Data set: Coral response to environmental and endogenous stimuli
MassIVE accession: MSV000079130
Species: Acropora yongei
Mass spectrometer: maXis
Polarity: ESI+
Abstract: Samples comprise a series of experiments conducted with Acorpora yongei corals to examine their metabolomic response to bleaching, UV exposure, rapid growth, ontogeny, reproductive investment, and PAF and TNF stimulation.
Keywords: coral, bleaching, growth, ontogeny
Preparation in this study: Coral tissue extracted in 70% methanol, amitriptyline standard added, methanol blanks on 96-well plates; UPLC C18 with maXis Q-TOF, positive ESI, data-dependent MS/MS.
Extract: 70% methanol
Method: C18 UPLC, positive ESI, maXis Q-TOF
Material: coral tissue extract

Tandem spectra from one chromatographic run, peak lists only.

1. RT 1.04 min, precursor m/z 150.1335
MZ           rel_int (%)
=========================
92.8959      5
104.0052     6
105.0735     7
106.0673     8
107.0822     6
118.0613     5
120.0796     15
122.0946     8
130.0385     7
132.0810     7
134.0957     45
134.1234     11
134.9406     6
135.1031     100
135.9156     5
136.1074     14
137.1224     5
148.1151     5

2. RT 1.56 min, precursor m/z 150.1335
MZ           rel_int (%)
=========================
89.0372      10
92.0615      7
93.0706      10
105.0572     8
106.0694     7
107.0843     7
116.9296     25
119.0712     11
120.0783     43
121.0884     11
122.0913     11
134.0964     67
134.9475     11
135.1046     100
136.1100     15
136.9943     5
137.1108     9
148.1151     8

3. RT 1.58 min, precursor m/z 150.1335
MZ           rel_int (%)
=========================
90.9724      7
103.0514     9
106.0599     8
107.0719     9
108.0751     7
116.9373     8
117.9272     6
118.0656     6
119.0646     7
120.0826     13
120.1005     6
120.9417     15
121.0818     7
122.0978     7
134.0963     68
134.9382     4
135.1040     100
135.9225     5
136.1051     22
137.1106     6

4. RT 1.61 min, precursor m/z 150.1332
MZ           rel_int (%)
=========================
116.9349     6
118.0675     7
120.0818     12
121.0837     9
134.0964     25
135.1040     100
136.1038     23

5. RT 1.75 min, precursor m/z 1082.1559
MZ           rel_int (%)
=========================
52.0165      15
115.0527     13
132.0844     17
143.0747     8
144.0798     64
145.0837     11
157.0799     10
161.1052     100
162.1070     24
447.2056     8
813.6786     9
890.1309     5
922.0355     8
923.0242     11
944.9953     9
1049.7382    9

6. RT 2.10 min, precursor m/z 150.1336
MZ           rel_int (%)
=========================
94.0619      8
100.9469     8
104.0497     8
106.0651     7
116.9304     8
119.0687     9
120.0796     22
122.1021     11
134.0957     67
134.9473     9
135.0306     6
135.1036     100
136.1106     12
137.1479     5
138.0911     6

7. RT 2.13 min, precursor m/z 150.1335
MZ           rel_int (%)
=========================
91.0519      13
94.0637      9
103.0562     15
106.0652     11
107.0737     10
115.0508     9
119.0721     12
120.0790     34
134.0961     41
134.9356     14
135.1033     100
136.0522     7
136.1077     31
136.1590     5
148.1049     8

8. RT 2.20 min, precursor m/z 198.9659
MZ           rel_int (%)
=========================
96.9363      14
100.9428     22
101.9511     16
111.0097     18
113.9669     14
116.9328     19
120.9371     17
120.9524     20
122.9474     24
138.9522     87
139.9495     15
140.9559     38
141.9510     21
152.9541     20
156.9655     58
157.0173     20
157.9586     16
158.9693     61
162.9146     13
168.9180     13
170.9546     16
174.9721     100
175.9687     19
176.9802     43
178.9033     20
184.9562     15
186.9400     14
192.9816     18

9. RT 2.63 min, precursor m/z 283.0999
MZ           rel_int (%)
=========================
97.0658      16
99.9855      16
109.0581     18
110.0747     14
115.0042     18
119.0390     20
124.0762     15
136.0611     100
137.0641     25
144.0692     17
171.0252     17
182.9376     27
188.9676     15
195.1704     17
199.8889     14
207.9281     14
212.0144     22
212.8846     18
219.8722     14
223.0857     19
226.9067     18
234.9052     17
235.0700     16
236.9380     15
242.9483     20
244.9384     21
266.0532     15
269.9301     26

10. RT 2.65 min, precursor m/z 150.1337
MZ           rel_int (%)
=========================
58.0713      10
92.0557      7
93.0676      8
94.0755      11
105.0551     8
106.0632     6
116.9319     7
120.0786     21
121.0774     6
134.0703     11
134.0959     59
134.9447     9
135.1030     100
136.1030     15

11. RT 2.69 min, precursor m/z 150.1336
MZ           rel_int (%)
=========================
64.0508      5
91.0501      6
104.0451     6
106.0691     7
107.0738     5
108.0728     5
115.0509     4
116.9309     7
119.0644     6
120.0792     28
120.1025     4
121.0356     5
121.0838     6
122.1020     5
124.9910     7
132.0774     7
132.9869     6
134.0966     70
134.9426     5
135.1028     100
136.1071     13
137.0499     5
138.9717     5
148.1123     5

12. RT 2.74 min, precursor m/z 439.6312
MZ           rel_int (%)
=========================
112.0547     13
119.0321     14
123.1161     15
136.0606     100
137.0681     17
143.9928     17
147.0755     16
147.1141     14
152.0600     19
159.0945     15
161.0610     13
171.1191     16
184.0755     18
216.0869     51
235.0945     15
237.0791     16
327.2056     13
330.3956     14
333.0706     13
342.1868     14
345.9114     15
351.1723     15
354.0163     17
363.0525     17
378.8280     18
391.2143     21
391.9941     18
423.2074     14

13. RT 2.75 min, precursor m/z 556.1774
MZ           rel_int (%)
=========================
103.0535     12
127.0467     16
136.0623     100
149.0589     15
171.1035     12
179.0742     14
180.0609     12
201.1213     14
202.0021     10
207.0791     16
234.0887     12
240.0176     17
248.0915     12
280.0249     14
300.1216     14
317.1007     12
341.3811     17
376.7663     15
380.8255     15
410.0263     19
432.4609     12
446.1884     12
447.0968     12
465.3273     16
467.0805     16
480.9672     12
484.7587     15
506.0548     13

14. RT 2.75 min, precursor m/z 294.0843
MZ           rel_int (%)
=========================
130.0455     14
136.0609     100
137.0677     13
139.0309     22
141.0468     16
153.9531     13
157.1101     13
158.9313     16
164.0296     14
187.1011     14
193.1213     14
204.9431     15
205.8958     13
209.1296     14
211.9479     13
216.0909     17
218.1465     13
221.0958     15
224.9207     13
226.1491     16
232.0530     13
232.9118     18
249.1176     15
251.9115     14
256.2607     16
260.9138     14
270.9252     15
286.7891     14

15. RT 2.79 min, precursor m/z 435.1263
MZ           rel_int (%)
=========================
133.0285     15
133.0584     21
136.0629     100
141.0632     14
148.0618     17
155.0835     21
156.0565     19
157.1099     17
207.1139     20
211.0592     15
215.1439     15
216.0887     29
217.1012     22
238.9087     16
263.9279     18
287.1934     16
290.1114     17
297.8330     23
301.3742     16
305.0532     30
308.3655     24
314.2081     20
317.9125     17
333.1031     17
349.1872     15
370.9478     18
374.6713     18
380.8795     21

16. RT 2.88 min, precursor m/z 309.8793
MZ           rel_int (%)
=========================
99.0920      19
113.0701     18
125.0223     31
129.1012     100
130.0475     27
135.0537     20
139.0845     18
144.0833     19
146.1331     21
151.0880     19
161.0936     18
185.1629     29
197.0961     19
199.1782     68
208.1490     23
212.1446     17
226.1550     29
227.1535     20
230.1572     25
240.1696     30
249.1050     31
251.0853     28
253.1167     20
253.1698     18
257.1951     26
263.8921     19
269.9232     18
301.6821     29

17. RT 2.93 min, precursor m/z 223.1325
MZ           rel_int (%)
=========================
101.9528     21
111.9682     9
113.1041     15
114.9487     14
115.0544     9
117.0665     15
120.9965     11
125.9364     15
127.9703     15
128.0513     14
134.9406     11
135.9365     14
138.9580     14
142.0648     11
143.0702     31
144.0805     100
144.1050     10
145.0777     14
149.0199     10
152.9545     11
156.9703     9
175.9031     14
175.9823     18
176.9896     15
182.9780     11
185.0622     17
188.9731     11
195.9497     9

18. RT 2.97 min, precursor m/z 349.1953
MZ           rel_int (%)
=========================
102.0538     70
113.0596     69
120.0809     60
139.0565     72
151.0676     62
158.0568     61
168.0762     62
179.1113     68
183.0750     66
183.1450     66
184.9268     67
196.0806     64
217.0836     68
230.9688     75
232.9207     85
243.9739     64
248.1226     100
257.0576     71
262.1914     84
273.1373     63
275.0813     67
283.1103     84
305.1344     61
305.1796     61
305.8614     72
306.0459     75
319.6927     60
345.2070     61

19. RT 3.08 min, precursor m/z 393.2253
MZ           rel_int (%)
=========================
101.9471     50
110.0656     38
111.0392     50
111.0874     37
120.0764     46
129.1028     86
135.0213     37
136.0690     46
144.0642     37
149.0258     100
155.0015     37
171.0276     98
177.0979     38
183.1178     49
184.8968     46
190.0632     50
223.1538     40
238.1553     46
239.1268     41
245.1251     48
252.9069     38
258.9272     56
301.1182     53
302.2243     37
306.1534     44
332.1045     48
334.8593     40
368.9645     52

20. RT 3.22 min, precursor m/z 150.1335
MZ           rel_int (%)
=========================
93.0600      5
95.0703      5
105.0735     6
107.0719     5
115.0540     4
119.0733     5
120.0791     13
121.0928     5
134.0976     46
135.1036     100
136.1078     14

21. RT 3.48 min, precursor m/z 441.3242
MZ           rel_int (%)
=========================
116.0698     59
185.1643     100
186.1697     16
199.1792     4
213.1600     63
214.1632     14
229.1537     24
253.2224     4
340.8769     4

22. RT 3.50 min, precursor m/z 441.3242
MZ           rel_int (%)
=========================
98.9711      11
116.0697     43
122.9636     11
139.0893     11
180.0447     10
185.1654     100
186.1648     15
195.1036     15
201.0490     12
209.0861     10
213.1603     76
215.1669     10
227.1827     10
232.8659     14
236.1420     11
243.2376     10
253.0933     11
263.0652     10
267.0939     10
291.9072     12
301.9997     10
315.3802     10
327.1673     13
357.0666     10
359.6850     11
375.1412     10
406.6919     10
439.2260     10

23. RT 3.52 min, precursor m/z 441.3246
MZ           rel_int (%)
=========================
116.0700     36
141.0914     22
142.0718     16
144.9781     17
167.0662     17
173.1266     19
185.1652     100
186.1668     22
197.0783     21
199.1754     20
213.1568     70
214.1631     35
221.0392     19
224.1151     18
229.1583     21
241.0666     17
293.0948     21
294.1759     20
296.1521     17
341.9248     16
344.9343     18
355.0723     16
389.1576     15
410.9247     15
418.2672     18
425.2109     16
432.1704     16
439.2381     17

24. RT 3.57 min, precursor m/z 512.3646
MZ           rel_int (%)
=========================
65.0823      11
116.0704     31
143.1198     18
144.1237     11
160.0995     13
171.1125     100
180.0229     13
185.1266     11
187.0569     12
189.0957     12
229.1558     12
239.1733     21
243.0943     13
269.0766     13
284.1653     11
284.1963     54
284.2525     15
285.1974     14
302.0405     12
318.0038     12
352.6832     12
354.0711     12
360.8741     13
371.0886     11
377.1512     18
382.8112     15
438.1228     12
462.2398     16

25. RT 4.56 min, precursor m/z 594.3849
MZ           rel_int (%)
=========================
104.1067     38
132.1022     23
137.0572     13
158.9688     13
172.0235     16
178.1086     13
195.0953     13
214.0273     12
231.1351     15
343.1333     11
384.8515     12
394.0730     13
414.0171     12
414.1710     13
420.8480     14
433.1893     11
436.1933     11
458.8415     14
465.2368     11
489.3171     12
492.2049     11
547.4281     14
558.3323     26
559.3463     22
560.3607     11
568.1219     13
576.3545     100
577.3533     29

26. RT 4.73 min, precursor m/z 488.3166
MZ           rel_int (%)
=========================
97.0797      34
111.1507     47
157.0977     37
170.9526     33
197.9440     32
203.1579     36
207.1314     33
227.1469     37
258.0608     32
267.1876     37
268.0634     44
275.1278     49
285.8766     41
287.8924     44
309.1037     44
319.1560     39
324.3536     54
333.0091     34
335.2245     38
349.1281     34
360.9663     34
367.2167     37
372.8788     34
393.0549     32
394.8482     39
412.3106     41
470.2841     100
483.9968     33

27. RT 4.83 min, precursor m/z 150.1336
MZ           rel_int (%)
=========================
106.0625     4
120.0802     13
134.0960     60
135.1044     100
136.1065     32
148.1120     4

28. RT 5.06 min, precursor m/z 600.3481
MZ           rel_int (%)
=========================
104.1048     14
104.1191     28
109.1019     18
130.0478     17
153.0901     14
180.1145     14
182.9891     14
183.1722     17
184.0734     100
194.0020     19
209.0808     17
234.1315     23
257.2063     14
273.1311     17
279.1865     19
289.1229     20
315.0735     15
320.1026     17
323.2150     19
333.9941     17
343.1671     18
405.2292     15
411.2567     16
437.4793     17
440.8199     16
445.2769     14
456.8196     14
462.8925     16

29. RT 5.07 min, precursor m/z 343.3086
MZ           rel_int (%)
=========================
109.1039     15
121.0995     17
151.1118     15
154.9499     20
156.0741     17
161.0611     19
167.1437     18
169.1023     15
181.0853     16
185.0597     15
191.1062     19
196.9234     16
215.0507     16
216.0295     23
223.0176     16
237.1619     20
240.2322     100
241.2340     57
242.9309     20
249.1082     20
249.9099     19
252.9203     21
253.1418     37
282.0836     18
287.2005     15
293.1603     16
300.1045     16
317.0512     17

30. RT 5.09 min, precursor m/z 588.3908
MZ           rel_int (%)
=========================
98.9830      11
104.1072     13
145.0405     10
173.0210     13
179.1405     15
184.0723     100
185.0079     10
185.0783     9
213.0064     12
227.1284     11
239.1362     13
249.0952     10
261.1031     12
271.9871     10
273.0680     12
307.1049     13
315.2706     10
340.1094     13
347.1836     11
350.1582     10
355.1737     12
405.2995     17
408.1097     12
415.2105     9
439.7999     12
463.8209     11
483.1161     10
485.2619     10

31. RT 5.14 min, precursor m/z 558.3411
MZ           rel_int (%)
=========================
104.1047     14
105.9301     10
167.0999     14
169.1333     10
177.0850     12
179.0701     14
180.0796     11
184.0744     100
193.0964     13
195.1010     14
212.1623     13
233.0454     10
248.0820     12
248.8788     13
251.1350     13
263.2108     14
288.9230     12
291.0479     12
291.1463     11
299.1191     11
355.1929     11
357.1761     13
360.8715     12
369.1985     10
399.0191     12
433.8733     10
510.2133     11
556.2957     12

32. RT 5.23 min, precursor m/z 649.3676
MZ           rel_int (%)
=========================
109.0312     16
121.0979     40
133.1009     17
135.1180     56
136.0856     15
137.1330     26
149.1317     28
161.1323     25
163.0614     22
163.1094     30
173.1277     29
177.1301     15
196.1478     15
205.1256     16
205.1940     52
215.1796     100
216.1838     24
233.1893     76
234.1899     32
251.1951     16
307.2277     27
315.9926     17
325.2396     22
326.2446     24
343.1559     15
379.1691     17
392.0889     18
419.2090     15

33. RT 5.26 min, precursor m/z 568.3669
MZ           rel_int (%)
=========================
104.1103     6
123.0807     6
132.1011     13
141.0869     6
184.0348     6
197.0768     7
205.0883     6
209.0719     7
251.1318     6
289.1056     6
291.1224     7
325.1674     6
329.1702     6
334.1828     6
335.2112     7
348.1987     8
365.1827     6
367.3613     7
379.1705     6
382.9409     6
406.3109     6
421.7713     7
442.2439     100
443.2485     24
449.2874     7
488.3052     7
507.3178     7
509.1752     7

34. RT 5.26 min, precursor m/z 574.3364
MZ           rel_int (%)
=========================
104.1036     11
105.1102     15
135.0030     13
181.0851     11
184.0732     100
184.9593     11
192.1434     13
216.9253     13
218.9407     12
218.9937     13
219.1381     14
221.0690     13
232.9389     19
239.0934     12
295.1431     12
351.0156     11
367.1973     13
386.0550     12
395.1563     12
412.8397     16
438.2325     12
468.4532     15
468.7419     11
470.8269     15
510.7932     11
516.2274     12
540.3225     12
572.3231     11

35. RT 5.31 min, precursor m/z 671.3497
MZ           rel_int (%)
=========================
119.0450     100
123.0784     65
139.0775     90
159.0265     73
216.0847     74
265.1157     68
289.1459     62
292.9485     73
293.0712     68
314.9456     83
321.0746     70
341.1306     84
342.2121     87
344.1440     77
350.2365     64
367.2351     74
396.8351     84
423.1699     73
435.0674     70
473.0775     64
481.8136     64
497.1177     68
505.4588     91
547.8003     64
586.7189     77
595.7825     67
655.2198     74
655.4084     68

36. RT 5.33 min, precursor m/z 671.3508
MZ           rel_int (%)
=========================
109.0995     87
149.1388     47
151.0748     47
159.1143     49
163.0576     52
167.1023     44
171.1162     45
176.1485     76
177.1642     48
181.0447     50
201.1194     46
203.1490     54
215.1774     95
229.2034     49
232.0224     54
239.1808     52
240.2146     51
244.1261     72
257.1940     100
279.1859     45
331.2325     48
345.0786     54
349.2350     49
349.2688     60
361.1736     46
404.9679     55
463.8253     44
632.8068     48

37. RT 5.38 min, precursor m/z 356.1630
MZ           rel_int (%)
=========================
119.0831     30
131.0005     26
143.9977     23
145.0145     20
146.0228     32
147.0303     74
147.1155     21
156.0352     80
158.9960     31
161.0712     39
182.0344     21
189.0123     27
191.0355     46
194.0958     36
209.0295     23
209.0520     22
217.0379     24
228.0580     49
237.0621     27
240.8757     20
275.0406     25
275.1226     100
293.0532     81
294.9589     21
313.1506     64
331.1161     22
331.1610     23
332.1599     21

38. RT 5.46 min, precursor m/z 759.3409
MZ           rel_int (%)
=========================
145.0550     31
150.1297     20
203.1066     18
203.1576     21
237.0360     19
293.0499     22
321.0475     91
328.0374     18
335.0674     18
339.0595     39
364.0654     21
377.1523     18
379.1766     19
437.0988     29
437.1956     19
439.1064     20
455.1039     100
465.2540     24
487.2635     18
493.1149     19
497.2201     18
551.2484     19
559.2720     18
647.7228     24
713.3063     31
714.3204     25
717.2968     19
755.5846     18

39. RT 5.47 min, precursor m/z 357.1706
MZ           rel_int (%)
=========================
119.0836     25
131.0021     36
147.0307     36
149.0055     29
150.0617     23
156.0380     100
158.9942     74
170.0768     44
177.0101     29
190.0445     26
195.1006     34
199.0291     23
201.0078     26
219.0527     33
228.0573     42
230.1109     23
237.0323     23
237.0641     27
242.0972     31
252.1139     28
261.0306     33
276.1337     66
277.1333     31
293.0542     52
302.0625     23
311.0726     23
315.1646     48
355.1782     29

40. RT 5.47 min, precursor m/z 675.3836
MZ           rel_int (%)
=========================
107.0871     23
133.1017     48
135.1192     23
143.0916     26
145.0520     37
145.0983     33
147.1164     40
161.1339     86
162.1370     24
163.0610     41
163.1443     24
174.1340     21
175.1450     45
176.1478     34
187.1483     30
195.1067     22
241.1925     32
257.1855     27
259.2070     100
275.1972     22
277.2195     32
278.2203     51
333.2373     29
335.1626     23
351.2526     82
352.2615     30
431.1874     23
673.3397     95

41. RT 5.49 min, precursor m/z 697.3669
MZ           rel_int (%)
=========================
125.0627     35
160.1230     31
169.0843     34
211.0596     31
281.1052     35
321.1360     31
321.1895     27
333.2090     32
334.1760     42
356.2255     29
371.2398     27
393.2327     26
403.2925     27
425.6760     26
441.1585     38
453.1943     26
484.8117     35
532.7633     27
532.9471     26
533.2750     29
535.2695     29
535.3137     49
538.7147     33
541.2536     33
601.9252     26
629.2040     30
629.7781     26
695.3263     100

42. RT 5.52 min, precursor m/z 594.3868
MZ           rel_int (%)
=========================
104.1057     15
106.0470     14
109.0894     17
132.1012     100
132.1213     15
132.9897     18
133.0999     17
176.0945     19
184.0692     17
219.1325     15
221.0753     14
244.0458     14
293.0957     14
293.1540     27
306.1552     37
331.8409     15
333.1763     15
338.9808     14
346.1868     19
363.2159     16
405.2635     16
406.3007     44
419.2965     15
428.2313     43
429.2255     14
431.0182     15
478.8618     15
493.8054     14

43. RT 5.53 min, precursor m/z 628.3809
MZ           rel_int (%)
=========================
143.0893     21
145.0433     17
147.0780     17
163.0610     28
163.1516     17
184.0756     17
208.0002     28
211.2017     67
212.2187     17
282.0403     21
285.2448     100
286.2430     62
287.2479     19
295.1674     17
295.2051     19
303.2509     25
304.2630     30
312.1308     17
338.1057     21
339.0028     19
388.1661     19
427.2836     21
445.3007     31
463.8178     18
511.4554     17
521.1914     19
531.0054     17
569.2908     24

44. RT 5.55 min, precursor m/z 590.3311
MZ           rel_int (%)
=========================
123.0829     14
165.1216     11
173.1373     11
175.1499     39
184.0737     100
185.0757     14
241.2554     14
242.0401     15
247.0267     11
258.9372     10
260.0500     14
317.2149     19
331.2620     48
335.1731     11
380.8525     10
387.2888     12
388.2945     10
405.3008     64
406.3071     19
468.2656     30
477.5425     11
480.7487     10
485.2647     22
486.2607     13
486.3634     12
503.2790     59
504.2794     23
573.2900     14

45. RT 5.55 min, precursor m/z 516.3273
MZ           rel_int (%)
=========================
123.9344     10
125.0009     23
133.1020     9
145.1030     10
146.9861     10
161.0938     9
161.1355     17
165.1274     10
175.1569     13
184.0734     100
185.0785     8
198.0895     9
199.0289     8
220.0700     9
242.1974     10
264.0962     12
311.0098     12
328.3476     9
401.1925     10
407.8489     9
414.2886     11
417.8080     8
435.0595     9
449.2200     10
454.6819     11
460.8133     8
483.2348     9
511.0992     9

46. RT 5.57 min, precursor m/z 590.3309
MZ           rel_int (%)
=========================
104.1060     40
107.0883     14
124.0251     15
129.0677     16
143.1127     14
145.1388     14
147.1155     24
173.0201     19
179.1419     21
184.0731     100
260.0495     16
289.1493     18
304.0366     14
331.2620     52
332.2637     29
369.2819     27
387.2904     33
405.2985     61
406.3040     15
418.2961     14
419.2977     15
423.3073     18
485.1304     13
485.2682     36
486.2663     15
503.2737     46
570.3449     14
588.3635     31

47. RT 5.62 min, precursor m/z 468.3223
MZ           rel_int (%)
=========================
139.0328     17
184.0730     100
185.0768     16
193.0794     13
211.2093     14
223.1002     15
229.9805     14
245.0721     15
255.1240     18
256.1741     14
259.1093     26
263.2038     13
267.0827     19
284.1120     13
287.2436     17
290.9115     13
309.9186     13
317.1602     14
320.1870     17
333.0844     18
333.1716     14
341.8548     14
368.1507     14
407.2094     14
421.1863     16
449.2909     15
465.2275     13
466.2712     16

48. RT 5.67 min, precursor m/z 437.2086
MZ           rel_int (%)
=========================
93.0687      89
107.9614     88
137.0619     70
143.0820     93
161.0938     100
187.0113     86
195.0704     68
217.0779     89
222.0704     75
224.0827     76
246.0862     68
249.1835     71
261.1774     72
275.0980     99
276.9297     74
282.2974     100
295.1550     96
296.1219     75
303.1219     95
307.9046     70
322.1851     83
333.2086     82
339.1417     68
369.1900     87
373.1784     78
419.2454     70
427.7557     84
435.2797     80

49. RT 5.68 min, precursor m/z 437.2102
MZ           rel_int (%)
=========================
95.0897      59
131.0891     52
148.1150     59
181.1171     56
189.0058     100
189.1262     62
193.0796     53
195.0564     58
199.0765     56
262.1043     78
264.2707     57
265.2713     50
277.0056     50
277.1314     57
278.1163     50
294.0976     57
295.1575     52
323.1499     49
325.1349     54
329.2495     57
330.9127     49
340.1206     58
351.1646     50
375.2261     51
377.2527     50
385.8828     79
420.2398     55
435.2087     49

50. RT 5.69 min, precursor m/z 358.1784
MZ           rel_int (%)
=========================
107.0863     17
119.0856     15
131.0055     14
136.0571     15
139.0776     15
147.0330     16
149.0077     15
150.0663     14
153.0307     18
154.0196     17
155.9670     15
156.0357     100
173.0325     14
175.0409     14
183.0453     18
191.0359     15
196.1085     15
199.0288     14
219.0193     31
219.0525     16
228.0563     59
229.0611     16
261.0357     16
275.1274     16
277.1270     16
277.2209     14
311.0712     23
335.1963     16

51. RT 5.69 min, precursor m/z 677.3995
MZ           rel_int (%)
=========================
109.0975     11
151.1116     12
151.1629     13
161.1355     11
163.0587     14
163.1463     21
177.1325     20
178.1670     11
219.0113     11
233.2228     21
243.2108     29
253.2016     13
261.2231     31
262.2232     11
275.0383     13
275.1253     12
335.1474     13
335.2606     26
365.1597     15
367.2009     14
388.2358     12
438.1864     12
447.2310     13
481.8312     11
533.2637     18
591.2108     12
635.2073     13
675.3567     100
